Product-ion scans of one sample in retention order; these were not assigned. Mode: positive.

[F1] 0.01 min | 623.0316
S (above 40% of base peak): [623.0321; 540.0041]
M (10-40%): [477.9856; 558.0143; 475.9901; 393.9637; 455.9828; 415.9656; 413.9701; 331.9438]
W (below 10%): [541.0065; 351.9499; 457.9775; 289.9308; 329.9469; 373.9550; 478.9824]

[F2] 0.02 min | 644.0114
S (above 40% of base peak): [644.0105]
M (10-40%): [602.0245; 622.0342]
W (below 10%): [582.0118; 480.7971; 541.8009; 637.9771]

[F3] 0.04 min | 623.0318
S (above 40% of base peak): [623.0317; 540.0039]
M (10-40%): [477.9849; 558.0158; 393.9637; 475.9888; 455.9815; 413.9707; 415.9667]
W (below 10%): [541.0050; 331.9434; 351.9506; 457.9789; 289.9300; 353.9448; 125.9663]

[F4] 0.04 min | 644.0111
S (above 40% of base peak): [644.0106]
M (10-40%): [602.0224]
W (below 10%): [622.0325; 491.7992; 603.0295; 378.8901; 637.9733; 279.0321]

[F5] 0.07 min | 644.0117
S (above 40% of base peak): [644.0097]
M (10-40%): [602.0250]
W (below 10%): [158.9457; 562.0051; 481.2652; 362.8796; 226.9339; 538.0175; 326.2069]

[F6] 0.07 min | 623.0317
S (above 40% of base peak): [623.0316; 540.0034]
M (10-40%): [477.9852; 558.0157; 393.9640; 475.9896; 455.9827; 415.9650]
W (below 10%): [541.0066; 413.9691; 331.9445; 351.9534; 289.9309; 457.9776]

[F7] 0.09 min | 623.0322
S (above 40% of base peak): [623.0315; 540.0038]
M (10-40%): [477.9850; 558.0146; 475.9899; 393.9632; 455.9828; 413.9704]
W (below 10%): [541.0055; 415.9653; 331.9439; 351.9512; 289.9302; 457.9777; 373.9558; 559.0190; 269.9238]

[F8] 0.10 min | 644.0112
S (above 40% of base peak): [644.0110]
M (10-40%): [602.0300]
W (below 10%): [622.0231; 417.9803; 366.8573; 419.2115]

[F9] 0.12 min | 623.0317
S (above 40% of base peak): [623.0318; 540.0034]
M (10-40%): [477.9855; 558.0157; 475.9891; 393.9630; 455.9825; 413.9707; 331.9435; 415.9662]
W (below 10%): [541.0060; 351.9522; 289.9309; 457.9768; 269.9226; 291.9258; 353.9456; 373.9547; 478.9826; 395.9619; 333.9401]

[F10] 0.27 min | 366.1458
S (above 40% of base peak): [121.0389; 366.1459; 202.1042; 236.1124]
M (10-40%): [218.1008; 219.1078; 176.0862; 200.0883]
W (below 10%): [175.0787; 122.0426; 220.1139; 174.0704; 203.1083; 187.0794; 159.0594; 147.0567; 237.1181; 188.0869; 161.0623; 264.1092; 164.0851; 190.1030; 185.0661; 278.1253; 235.1043; 336.1371; 201.0934; 177.0906]

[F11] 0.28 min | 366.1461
S (above 40% of base peak): [121.0389; 366.1458; 202.1041; 218.1006; 236.1120]
M (10-40%): [219.1078; 200.0886; 176.0863; 122.0425]
W (below 10%): [175.0791; 203.1078; 187.0808; 188.0863; 220.1135; 174.0704; 237.1144; 164.0874; 147.0576; 264.1077; 159.0579; 177.0903; 185.0640; 161.0639; 114.0279; 278.1262; 145.0645; 201.0909; 116.0445]

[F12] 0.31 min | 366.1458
S (above 40% of base peak): [121.0391; 366.1460; 202.1042; 236.1125; 218.1007]
M (10-40%): [219.1080; 176.0870; 200.0891]
W (below 10%): [122.0422; 175.0774; 220.1153; 174.0712; 187.0796; 203.1079; 188.0862; 237.1132; 190.1025; 147.0562; 201.0937; 164.0855; 159.0578; 264.1106; 177.0886; 161.0614; 278.1261; 336.1331; 145.0653; 116.0440]

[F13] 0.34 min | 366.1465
S (above 40% of base peak): [121.0389; 366.1462; 202.1044; 236.1132]
M (10-40%): [218.1003; 219.1075; 176.0864; 200.0875; 203.1066; 220.1145; 175.0789]
W (below 10%): [174.0714; 164.0855; 188.0886; 187.0809; 136.9481; 122.0425; 201.0932; 159.0622; 147.0569; 144.0409; 258.0821; 170.9357; 145.0651; 190.1014; 234.0951; 152.0338; 237.1132]

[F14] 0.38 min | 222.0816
S (above 40% of base peak): [180.0318; 135.0064; 163.0047]
M (10-40%): [134.9325; 160.9799; 84.9297; 145.9558; 152.0349; 142.9677; 153.0172; 134.9547; 152.9455; 125.0219; 181.0166]
W (below 10%): [107.9933; 148.0383; 162.9525; 136.9276; 127.9452; 138.0661; 162.9749; 154.0205; 143.9792; 205.9630; 107.0160; 122.0372]

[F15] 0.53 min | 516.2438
S (above 40% of base peak): [516.2440]
M (10-40%): [351.1573; 335.1272]
W (below 10%): [186.0685; 352.1624; 413.1743; 336.1288; 414.1788; 337.1373; 196.0753; 292.1150; 353.1615; 309.1480; 188.0507; 395.1471; 248.0938; 257.1116; 202.0677; 230.0600; 150.0671; 319.1315]

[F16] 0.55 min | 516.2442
S (above 40% of base peak): [516.2438]
M (10-40%): [351.1581; 335.1272]
W (below 10%): [186.0696; 352.1615; 336.1283; 413.1779; 414.1783; 202.0667; 292.1164; 187.0734; 257.1097; 353.1671; 309.1443; 337.1362; 498.2362; 248.0885; 319.1271; 258.1131]

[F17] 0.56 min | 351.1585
S (above 40% of base peak): [351.1588]
M (10-40%): [186.0696]
W (below 10%): [248.0893; 269.9196; 154.9636; 270.8981; 313.9337; 202.0360; 268.9409; 135.0549; 306.9296; 261.1167; 229.8979; 309.9577; 209.0257; 315.1849]

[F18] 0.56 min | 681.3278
S (above 40% of base peak): [681.3267; 351.1598]
M (10-40%): [500.2119]
W (below 10%): [335.1294; 352.1622; 516.2452; 186.0706; 501.2150; 602.0190; 622.0201; 517.2476; 353.1734; 578.2561; 413.1807; 498.5186]

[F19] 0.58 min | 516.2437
S (above 40% of base peak): [516.2437]
M (10-40%): [351.1585; 335.1265; 186.0697]
W (below 10%): [336.1310; 352.1593; 413.1796; 257.1116; 414.1827; 202.0650; 187.0746; 309.1465; 337.1414; 498.2285; 292.1166; 106.0447; 319.1292; 188.0473; 333.1503; 248.0916; 196.0751; 330.9229; 170.0376; 353.1711; 356.0684]

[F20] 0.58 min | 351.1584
S (above 40% of base peak): [351.1599]
M (10-40%): [186.0697]
W (below 10%): [230.0607; 187.0739; 288.9147; 136.9508; 176.0934; 247.9215; 121.0391; 248.0891; 165.0723; 161.0765; 58.9270; 133.0751; 252.9129; 105.0442; 230.9367; 157.0608; 214.9041; 349.1684; 303.1729]

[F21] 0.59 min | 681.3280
S (above 40% of base peak): [681.3283; 351.1588]
M (10-40%): [352.1626]
W (below 10%): [500.2152; 516.2417; 335.1251; 501.2212; 186.0713; 336.1283; 602.0209; 353.1699; 622.0223; 506.2181; 517.2444]

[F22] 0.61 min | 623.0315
S (above 40% of base peak): [623.0311; 540.0035]
M (10-40%): [477.9847; 558.0151; 475.9896; 393.9627; 455.9822; 413.9699; 415.9678]
W (below 10%): [331.9441; 541.0079; 351.9505; 457.9780; 289.9316; 329.9494; 478.9848; 291.9263]

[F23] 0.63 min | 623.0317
S (above 40% of base peak): [623.0318; 540.0038]
M (10-40%): [477.9860; 558.0139; 393.9632; 475.9895; 455.9818; 413.9712; 415.9666; 541.0061]
W (below 10%): [331.9438; 351.9517; 457.9779; 287.9351; 289.9319; 269.9234; 373.9536]

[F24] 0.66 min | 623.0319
S (above 40% of base peak): [623.0316; 540.0037]
M (10-40%): [477.9852; 558.0149; 393.9636; 475.9899; 455.9823; 413.9704; 415.9667]
W (below 10%): [331.9431; 541.0081; 351.9503; 289.9310; 457.9801; 353.9467; 125.9661; 333.9402; 395.9582; 269.9236]

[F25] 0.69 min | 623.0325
S (above 40% of base peak): [623.0315; 540.0041]
M (10-40%): [477.9852; 558.0145; 475.9905; 393.9622; 455.9818; 415.9663; 413.9704]
W (below 10%): [541.0072; 331.9435; 351.9510; 289.9315; 457.9799; 353.9457]

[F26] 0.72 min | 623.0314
S (above 40% of base peak): [623.0319; 540.0035]
M (10-40%): [477.9847; 558.0145; 475.9901; 393.9635; 455.9835; 413.9708; 415.9664]
W (below 10%): [331.9445; 541.0057; 351.9507; 457.9778; 289.9310; 269.9229; 478.9851; 353.9464; 329.9469; 373.9556]

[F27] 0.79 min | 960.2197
S (above 40% of base peak): [644.0110; 339.1842]
M (10-40%): [341.1982; 340.1848]
W (below 10%): [645.0102; 622.0122; 357.1933; 343.2139; 288.9187; 358.2063; 537.2324; 957.3232; 338.1283]

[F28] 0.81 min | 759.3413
S (above 40% of base peak): [759.3402]
M (10-40%): [413.1737]
W (below 10%): [516.2018; 622.0251; 517.2067; 351.1258; 578.2619; 695.9969; 414.1861; 644.0122; 140.0415; 288.9066; 677.9756; 606.9929; 739.9697; 578.8188; 576.7493; 721.9648]

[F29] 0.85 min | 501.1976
S (above 40% of base peak): [469.1984; 469.6992; 150.0686]
M (10-40%): [501.1989; 460.1927; 470.1993; 244.0810; 460.6951; 410.6555; 447.1830; 245.0874; 461.1975]
W (below 10%): [331.1174; 322.1120; 308.1147; 289.1056; 313.1138; 411.1617; 309.1180; 405.6546; 398.1698; 421.1319; 151.0729; 363.1270; 438.1723; 274.0967; 375.1353; 280.1047]

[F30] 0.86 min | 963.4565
S (above 40% of base peak): [420.1530; 243.0644]
M (10-40%): [945.4441; 644.0096; 421.1555; 804.3638; 409.2019; 881.4490; 503.1918; 537.2341; 339.1828; 946.4547; 326.1105; 150.0695; 162.0338; 295.1524; 179.0629; 927.4408]
W (below 10%): [244.0686; 805.3605; 703.3659; 243.1204; 882.4452; 391.1895; 341.1959; 151.0648; 947.4492; 504.2018]

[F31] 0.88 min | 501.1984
S (above 40% of base peak): [469.1971; 150.0687; 469.7010]
M (10-40%): [501.1952; 470.2028; 460.1924; 244.0831]
W (below 10%): [322.1127; 267.0955; 447.1861; 438.1781; 410.6539; 289.1100; 151.0735; 308.1090; 492.6935; 492.1985; 403.1249; 274.0943; 438.6735; 245.0857; 419.6681; 420.1566; 447.6843; 421.1448; 470.7018; 337.1063; 331.1200]

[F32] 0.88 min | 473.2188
S (above 40% of base peak): [150.0687]
M (10-40%): [243.0634; 268.1173; 179.0625; 142.0642; 162.0336; 114.0644; 295.1510; 167.0602; 106.0362; 151.0677; 391.1930; 409.1961; 333.1765; 326.1082; 338.6763; 262.1091; 324.6792]
W (below 10%): [250.1030; 339.1762; 420.1489; 243.1199; 408.2210; 244.0764; 278.0947; 421.1647; 398.1916; 151.1440]

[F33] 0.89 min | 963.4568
S (above 40% of base peak): [420.1523; 243.0646]
M (10-40%): [945.4478; 644.0145; 421.1571; 804.3635; 946.4471; 503.1932; 339.1825; 409.2019; 179.0629; 881.4464; 295.1528; 268.1154; 882.4471; 537.2353; 422.1501; 805.3640; 162.0324]
W (below 10%): [244.0693; 326.1059; 703.3088; 391.1881; 341.2021; 947.4514; 243.1167; 340.1873; 703.3677]

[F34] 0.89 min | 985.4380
S (above 40% of base peak): [985.4388; 921.4436]
M (10-40%): [922.4442; 923.4446]
W (below 10%): [501.6975; 501.1991; 983.4597; 924.4489; 877.4296; 503.1908; 925.4624; 596.2767; 824.3783; 660.3149; 508.8970]

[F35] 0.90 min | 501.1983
S (above 40% of base peak): [469.1986; 150.0690; 469.6987]
M (10-40%): [501.1953; 460.1923; 470.2000; 460.6927; 447.1872; 244.0818; 151.0729; 419.6658]
W (below 10%): [420.1613; 322.1137; 411.1582; 421.1355; 447.6807; 280.1005; 478.2002; 274.0994; 363.1180; 410.6539; 405.6605; 289.1078; 331.1209; 397.6562; 442.6518; 438.1791; 281.1040]

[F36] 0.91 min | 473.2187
S (above 40% of base peak): [150.0692; 268.1153; 243.0649; 142.0629; 114.0648]
M (10-40%): [106.0385; 295.1512; 179.0615; 167.0605; 391.1873; 409.2030; 151.0694; 338.6784; 339.1812; 324.6805; 262.1024; 326.1082; 243.1169; 420.1493; 343.6715; 162.0340; 250.1065; 74.0299; 418.2129; 410.2053]
W (below 10%): [329.6765; 309.1524; 224.0837]

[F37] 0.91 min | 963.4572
S (above 40% of base peak): [420.1515; 243.0643]
M (10-40%): [945.4478; 804.3635; 421.1566; 295.1526; 503.1952; 881.4481; 946.4520; 409.2014; 162.0324; 644.0079; 326.1070; 882.4510; 268.1161; 179.0615; 339.1849]
W (below 10%): [537.2357; 805.3694; 244.0734; 947.4501; 391.1919; 927.4373; 356.1535; 150.0693; 703.3708; 504.1959; 928.4329]

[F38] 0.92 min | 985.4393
S (above 40% of base peak): [985.4405; 921.4395; 922.4435]
M (10-40%): [923.4438]
W (below 10%): [501.6992; 501.1942; 924.4517; 644.0095; 386.2004; 622.0409; 661.1805; 645.2936; 983.4866; 903.4399; 925.8958; 836.3773; 575.2430; 405.2308; 420.1489; 502.1927; 982.9377; 823.3848; 865.4446]

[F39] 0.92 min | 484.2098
S (above 40% of base peak): [150.0680]
M (10-40%): [268.1147; 243.0664; 142.0627; 295.1541; 179.0610; 114.0648; 420.1537; 106.0379; 162.0338; 262.1055; 391.1952; 325.1787; 338.6788; 324.6737; 250.1043; 473.2339; 167.0616]
W (below 10%): [151.0643; 243.1190; 329.6679; 149.0034; 244.0749; 418.2049; 327.1092; 409.2028; 343.6659; 308.1470]

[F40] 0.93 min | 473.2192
S (above 40% of base peak): [150.0684; 106.0383; 243.0632]
M (10-40%): [268.1146; 114.0645; 142.0617; 295.1568; 179.0617; 391.1891; 338.6725; 167.0612; 151.0676; 326.1046; 162.0324; 420.1500; 250.1005; 243.1182; 262.1046; 324.6750]
W (below 10%): [339.1770; 392.1978; 123.0654; 197.1095; 343.6610; 74.0302; 308.1463; 176.0610; 280.1485]

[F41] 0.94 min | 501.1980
S (above 40% of base peak): [469.1976; 150.0689; 469.7013]
M (10-40%): [501.1986; 470.1993; 244.0818; 419.6749; 460.1902; 460.6870; 331.1218]
W (below 10%): [447.1844; 151.0707; 410.6533; 322.1147; 421.1303; 114.0658; 281.1042; 447.6802; 420.1582; 492.1838; 411.1683; 470.6989; 289.1053; 267.0982; 300.1013; 142.0628; 451.6821; 427.1713]

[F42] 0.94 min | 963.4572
S (above 40% of base peak): [420.1518; 243.0643]
M (10-40%): [945.4456; 421.1551; 804.3665; 503.1925; 295.1539; 946.4438; 644.0084; 179.0605; 409.2025; 339.1816; 268.1145; 537.2339; 881.4459; 162.0334]
W (below 10%): [805.3663; 326.1043; 947.4479; 504.1936; 391.1942; 150.0698; 341.1960; 703.3685; 703.3159; 356.1523; 151.0690; 422.1528]

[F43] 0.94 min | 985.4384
S (above 40% of base peak): [985.4397; 921.4400]
M (10-40%): [922.4448; 923.4549]
W (below 10%): [469.1972; 501.7034; 822.3732; 924.4445; 903.4412; 501.2038; 469.7138; 904.4462; 644.0085; 809.4011; 622.0295; 877.4080; 360.2231; 839.7173]

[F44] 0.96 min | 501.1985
S (above 40% of base peak): [469.1993; 150.0682; 469.6991]
M (10-40%): [244.0832; 501.1954; 460.1886; 410.6526; 460.6955; 331.1220; 470.2031; 419.6591; 258.0851]
W (below 10%): [383.6523; 421.1283; 151.0719; 471.1990; 322.1144; 300.1121; 274.1021; 403.1217; 472.7052; 447.1860; 245.0869; 438.6790; 287.1039; 242.0835; 420.1642; 477.1711]

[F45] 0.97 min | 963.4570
S (above 40% of base peak): [420.1522; 243.0631]
M (10-40%): [945.4473; 644.0101; 421.1557; 946.4481; 409.2012; 503.1929; 804.3664; 179.0621; 339.1844; 341.1997; 162.0334; 295.1524; 268.1174; 805.3663; 881.4488]
W (below 10%): [150.0688; 882.4593; 244.0740; 927.4347; 703.3701; 391.1935; 537.2371; 356.1490; 422.1596; 326.1065; 928.4312]

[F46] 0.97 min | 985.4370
S (above 40% of base peak): [985.4419; 921.4383]
M (10-40%): [922.4411; 923.4444]
W (below 10%): [877.4168; 501.6839; 502.1982; 644.0085; 501.2006; 622.0411; 924.4366; 405.2108; 369.1615; 770.7440; 925.4343]

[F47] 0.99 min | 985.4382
S (above 40% of base peak): [985.4365; 921.4398; 922.4396]
M (10-40%): [923.4465]
W (below 10%): [851.4173; 501.1932; 644.0079; 831.1307; 361.2265]

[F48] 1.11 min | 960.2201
S (above 40% of base peak): [644.0082; 339.1818]
M (10-40%): [341.1982; 645.0195; 357.1947; 340.1852]
W (below 10%): [342.2024; 343.2117; 420.1494; 698.7913; 359.2070]

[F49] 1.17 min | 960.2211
S (above 40% of base peak): [644.0126; 339.1829]
M (10-40%): [357.1955; 340.1889; 341.1966; 645.0199]
W (below 10%): [622.0438; 342.1947; 343.2131; 359.2013]

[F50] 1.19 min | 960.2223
S (above 40% of base peak): [644.0090; 339.1832]
M (10-40%): [341.1996; 645.0115; 342.2017; 357.1938]
W (below 10%): [340.1855; 343.2126; 358.1910; 517.4807; 407.1924]

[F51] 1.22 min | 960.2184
S (above 40% of base peak): [644.0110; 339.1835]
M (10-40%): [341.1979; 645.0173; 340.1840; 357.1913]
W (below 10%): [622.0213; 425.2028; 344.2198; 268.1149]

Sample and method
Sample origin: Cyanobacteria
Instrument: maXis
Study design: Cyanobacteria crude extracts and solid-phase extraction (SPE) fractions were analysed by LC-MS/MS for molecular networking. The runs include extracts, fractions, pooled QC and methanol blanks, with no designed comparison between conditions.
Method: C18 reversed phase, ESI, maXis Q-TOF
Title: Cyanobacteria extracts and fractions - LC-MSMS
